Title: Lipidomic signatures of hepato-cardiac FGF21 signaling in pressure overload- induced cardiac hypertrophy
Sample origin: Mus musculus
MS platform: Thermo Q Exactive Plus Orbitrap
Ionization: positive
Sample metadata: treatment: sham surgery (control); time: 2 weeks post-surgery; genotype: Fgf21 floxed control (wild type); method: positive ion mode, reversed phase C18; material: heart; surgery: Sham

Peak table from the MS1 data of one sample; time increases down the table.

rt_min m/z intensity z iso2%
18.75 456.332 6.6e4 - -
18.77 515.424 9.2e5 1 -
18.77 487.393 7.8e5 1 -
18.77 486.356 3.5e5 - -
18.77 616.463 3.2e5 - -
18.77 500.371 2.1e5 - -
18.77 390.248 2.1e5 - -
18.77 444.295 1.7e5 - -
18.77 329.247 1.3e5 - -
18.77 428.301 1.2e5 - -
18.77 474.380 1.2e5 - -
18.77 418.316 9.5e4 - -
18.77 530.369 9.5e4 - -
18.77 418.243 8.8e4 - -
18.77 506.369 8.5e4 - -
18.77 441.362 8.5e4 - -
18.77 240.228 8.1e4 - -
18.77 250.144 8.1e4 - -
18.77 522.364 7.9e4 - -
18.77 578.390 7.2e4 - -
18.77 644.495 6.6e4 - -
18.78 572.437 3.7e5 - -
18.78 238.212 2.5e5 - -
18.78 530.443 1.7e5 - -
18.78 290.159 1.2e5 - -
18.78 532.348 1.2e5 - -
18.78 648.462 1.0e5 - -
18.78 500.322 8.5e4 - -
18.78 517.336 8.2e4 - -
18.78 699.596 7.9e4 - -
18.78 446.348 7.8e4 - -
18.78 490.374 6.7e4 - -
18.78 488.301 6.7e4 - -
18.79 546.400 1.9e5 - -
18.79 590.390 7.7e4 - -
18.81 213.190 4.5e5 - -
18.81 212.197 1.5e5 - -
18.81 634.453 1.2e5 - -
18.81 211.133 1.1e5 - -
18.81 167.107 8.8e4 - -
18.81 564.374 8.8e4 - -
18.81 400.342 7.0e4 - -
18.82 418.280 3.3e5 1 -
18.82 252.228 2.6e5 - -
18.82 390.285 2.5e5 - -
18.82 590.426 1.9e5 - -
18.82 356.243 1.5e5 - -
18.82 661.493 9.2e4 - -
18.82 165.091 9.2e4 - -
18.82 392.228 7.9e4 - -
18.82 336.201 7.9e4 - -
18.82 325.201 6.7e4 - -
18.84 528.411 3.8e5 1 -
18.84 315.231 1.8e5 - -
18.84 384.274 1.1e5 - -
18.84 388.305 8.5e4 - -
18.84 705.519 7.8e4 - -
18.84 515.416 6.9e4 - -
18.84 283.154 6.8e4 - -
18.84 269.247 6.8e4 - -
18.85 338.341 4.5e5 1 -
18.85 440.358 3.6e5 - -
18.85 504.353 1.9e5 - -
18.85 266.244 1.4e5 - -
18.85 237.148 8.2e4 - -
18.85 155.107 8.0e4 - -
18.85 389.273 7.3e4 - -
18.85 431.321 7.1e4 - -
18.86 239.225 5.8e5 - -
18.86 448.290 2.2e5 - -
18.86 416.300 2.2e5 - -
18.86 226.180 1.8e5 - -
18.86 168.102 1.5e5 - -
18.86 341.304 1.4e5 - -
18.86 263.081 1.1e5 - -
18.88 404.264 3.1e5 1 -
18.88 490.337 2.5e5 - -
18.88 488.322 1.6e5 - -
18.88 496.421 1.2e5 - -
18.88 445.120 9.3e4 - -
18.88 416.215 8.9e4 - -
18.88 371.101 6.9e4 - -
18.90 460.327 2.5e5 - -
18.90 241.222 2.0e5 - -
18.90 488.358 1.3e5 - -
18.90 442.280 7.2e4 - -
18.91 225.209 1.4e6 1 36
18.91 211.193 1.4e6 - -
18.91 446.311 3.2e5 - -
18.91 704.516 1.9e5 - -
18.91 404.300 1.6e5 - -
18.91 748.542 1.5e5 - -
18.91 153.091 1.4e5 - -
18.91 358.222 8.6e4 - -
18.91 544.385 7.7e4 - -
18.92 576.374 8.9e4 - -
18.92 472.291 7.7e4 - -
18.94 318.315 2.0e5 - -
18.94 396.456 1.0e5 - -
18.94 329.105 8.5e4 - -
18.94 187.144 7.7e4 - -
18.94 280.238 6.9e4 - -
18.96 167.118 3.6e5 - -
18.96 286.310 3.1e5 1 -
18.96 229.227 2.7e5 - -
18.96 230.248 2.5e5 - -
18.96 258.279 2.2e5 - -
18.96 185.165 1.4e5 - -
18.96 169.133 1.1e5 - -
18.96 195.186 1.0e5 - -
18.96 792.569 9.8e4 - -
18.96 245.165 9.0e4 - -
18.96 157.170 8.7e4 - -
18.96 243.019 8.3e4 - -
18.96 457.320 8.3e4 - -
18.96 298.222 8.2e4 - -
18.97 346.310 1.1e6 1 -
18.97 486.503 9.5e5 1 -
18.97 514.535 8.8e5 1 -
18.97 458.472 6.0e5 1 -
18.97 473.264 5.3e5 1 -
18.97 374.341 4.8e5 1 -
18.97 242.284 3.8e5 - -
18.97 348.326 3.5e5 - -
18.97 542.566 2.7e5 1 -
18.97 180.102 2.6e5 - -
18.97 326.378 2.6e5 - -
18.97 176.128 2.5e5 - -
18.97 270.315 2.5e5 - -
18.97 298.346 2.4e5 - -
18.97 228.105 2.3e5 - -
18.97 376.357 1.9e5 - -
18.97 346.346 1.7e5 - -
18.97 550.629 1.6e5 1 -
18.97 228.268 1.6e5 - -
18.97 343.295 1.3e5 - -
18.97 256.300 1.1e5 - -
18.97 400.378 8.6e4 - -
18.97 342.248 8.2e4 - -
19.00 284.331 3.6e5 - -
19.00 267.228 1.9e5 - -
19.00 365.105 1.6e5 - -
19.00 242.259 1.6e5 - -
19.00 312.362 1.1e5 - -
19.00 195.121 7.1e4 - -
19.03 231.218 1.6e6 1 -
19.03 261.228 8.9e5 1 -
19.03 217.202 3.3e5 - -
19.03 213.207 3.1e5 - -
19.03 164.128 3.0e5 - -
19.03 197.176 2.5e5 - -
19.03 305.148 2.2e5 - -
19.03 219.218 2.2e5 - -
19.03 215.223 1.9e5 - -
19.03 204.220 1.5e5 - -
19.03 162.160 1.2e5 - -
19.03 265.145 1.2e5 - -
19.03 160.181 1.1e5 - -
19.03 352.898 1.1e5 - -
19.03 307.143 7.8e4 - -
19.03 290.218 7.2e4 - -
19.03 267.143 6.7e4 - -
19.06 430.914 9.5e5 1 -
19.06 362.926 7.3e5 - -
19.06 498.902 5.8e5 - -
19.06 566.890 5.1e5 1 -
19.06 634.877 3.7e5 - -
19.06 702.865 3.6e5 - -
19.06 158.964 2.9e5 - -
19.06 157.108 2.4e5 - -
19.06 770.852 2.3e5 - -
19.06 608.878 1.8e5 - -
19.06 242.925 1.8e5 - -
19.06 838.840 1.7e5 - -
19.06 208.087 1.5e5 - -
19.06 294.939 1.5e5 - -
19.06 446.888 1.3e5 - -
19.06 420.885 1.2e5 - -
19.06 447.904 1.1e5 - -
19.06 624.849 1.0e5 - -
19.06 157.134 1.0e5 - -
19.06 488.873 9.9e4 - -
19.06 906.827 9.3e4 - -
19.06 378.900 9.0e4 - -
19.06 692.836 8.4e4 - -
19.06 379.917 7.6e4 - -
19.06 156.150 7.6e4 - -
19.06 514.876 7.5e4 - -
19.06 515.892 7.4e4 - -
19.06 210.085 7.1e4 - -
19.06 582.863 6.7e4 - -
19.08 174.160 2.5e5 - -
19.08 179.035 1.1e5 - -
19.08 540.890 1.0e5 - -
19.10 172.094 1.7e5 - -
19.10 304.894 7.3e4 - -
19.19 156.042 3.0e5 - -
19.19 379.014 1.0e5 - -
19.23 217.105 2.3e5 1 -
19.37 453.168 1.0e5 1 -
19.38 195.123 1.3e5 - -
19.49 195.123 1.4e5 - -
19.65 195.123 1.4e5 - -
19.78 195.123 1.3e5 - -
19.88 195.123 1.5e5 - -
